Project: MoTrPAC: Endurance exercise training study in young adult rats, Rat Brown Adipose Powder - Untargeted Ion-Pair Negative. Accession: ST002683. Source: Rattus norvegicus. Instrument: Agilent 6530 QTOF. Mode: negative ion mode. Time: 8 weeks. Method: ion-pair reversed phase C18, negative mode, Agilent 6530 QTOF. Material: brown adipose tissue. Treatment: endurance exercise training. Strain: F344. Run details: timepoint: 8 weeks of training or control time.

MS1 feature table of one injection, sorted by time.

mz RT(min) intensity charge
464.037 2.42 3.9e3 1
472.054 2.42 3.6e3 -
467.950 2.42 3.2e3 -
379.120 2.42 2.7e3 -
478.143 2.42 2.4e3 -
499.068 2.42 2.3e3 -
701.111 2.42 2.2e3 -
524.159 2.42 2.2e3 -
467.047 2.42 2.1e3 -
659.103 2.42 2.1e3 -
500.003 2.42 2.0e3 -
728.026 2.42 2.0e3 -
603.056 2.42 1.9e3 -
718.221 2.42 1.9e3 -
637.078 2.42 1.8e3 -
99.926 2.44 7.4e3 -
115.921 2.44 3.5e3 -
382.120 2.44 2.7e3 -
118.929 2.44 2.5e3 -
787.140 2.44 2.2e3 -
741.105 2.44 2.0e3 -
704.033 2.44 1.9e3 -
552.059 2.46 6.2e3 -
546.040 2.46 5.3e3 1
628.045 2.46 4.4e3 -
394.072 2.46 3.5e3 -
710.049 2.46 3.2e3 -
494.073 2.46 3.1e3 -
570.051 2.46 2.9e3 -
506.023 2.46 2.9e3 -
588.027 2.46 2.8e3 -
449.978 2.46 2.7e3 -
670.033 2.46 2.6e3 -
455.996 2.46 2.5e3 -
385.946 2.46 2.4e3 -
664.010 2.46 1.8e3 -
359.004 2.47 6.9e3 1
325.065 2.47 6.1e3 -
528.069 2.47 4.3e3 -
218.007 2.47 3.1e3 -
549.954 2.47 2.8e3 -
582.005 2.47 2.7e3 -
792.052 2.47 2.3e3 -
505.031 2.47 2.3e3 -
652.058 2.47 2.2e3 -
488.049 2.47 2.1e3 -
613.987 2.47 1.9e3 -
441.007 2.49 3.4e3 -
523.011 2.49 2.8e3 -
423.031 2.49 2.8e3 -
401.051 2.49 2.8e3 -
540.974 2.49 2.4e3 -
543.936 2.49 1.9e3 -
700.943 2.49 1.8e3 -
614.983 2.51 2.1e3 -
703.004 2.52 2.6e3 -
557.973 2.52 2.2e3 -
696.988 2.52 2.1e3 -
722.967 2.52 1.9e3 -
431.944 2.52 1.9e3 -
558.968 2.54 5.2e3 1
510.935 2.54 4.2e3 -
656.951 2.54 3.8e3 1
217.854 2.54 3.4e3 -
720.973 2.54 3.4e3 -
511.951 2.54 3.0e3 -
550.953 2.54 2.4e3 -
632.887 2.54 2.4e3 -
636.879 2.54 2.2e3 -
802.975 2.54 1.9e3 -
532.977 2.54 1.9e3 -
199.851 2.54 1.8e3 -
476.965 2.56 5.0e3 -
429.949 2.56 3.3e3 -
796.962 2.56 2.9e3 -
732.929 2.56 2.9e3 -
234.866 2.56 2.3e3 -
531.979 2.56 2.3e3 -
692.916 2.56 2.1e3 -
634.950 2.56 2.1e3 -
392.965 2.57 7.9e3 -
538.997 2.57 7.7e3 -
638.972 2.57 6.4e3 1
545.015 2.57 4.9e3 -
387.027 2.57 3.7e3 -
616.924 2.57 3.4e3 -
554.872 2.57 3.3e3 -
614.922 2.57 2.9e3 -
552.885 2.57 2.7e3 -
447.921 2.57 2.2e3 -
452.918 2.57 2.2e3 -
712.881 2.57 2.2e3 -
600.956 2.57 2.1e3 -
716.938 2.57 2.0e3 -
556.866 2.57 2.0e3 -
736.918 2.57 1.8e3 -
498.982 2.59 5.1e3 1
562.986 2.59 4.7e3 -
714.962 2.59 3.1e3 -
390.859 2.59 3.0e3 -
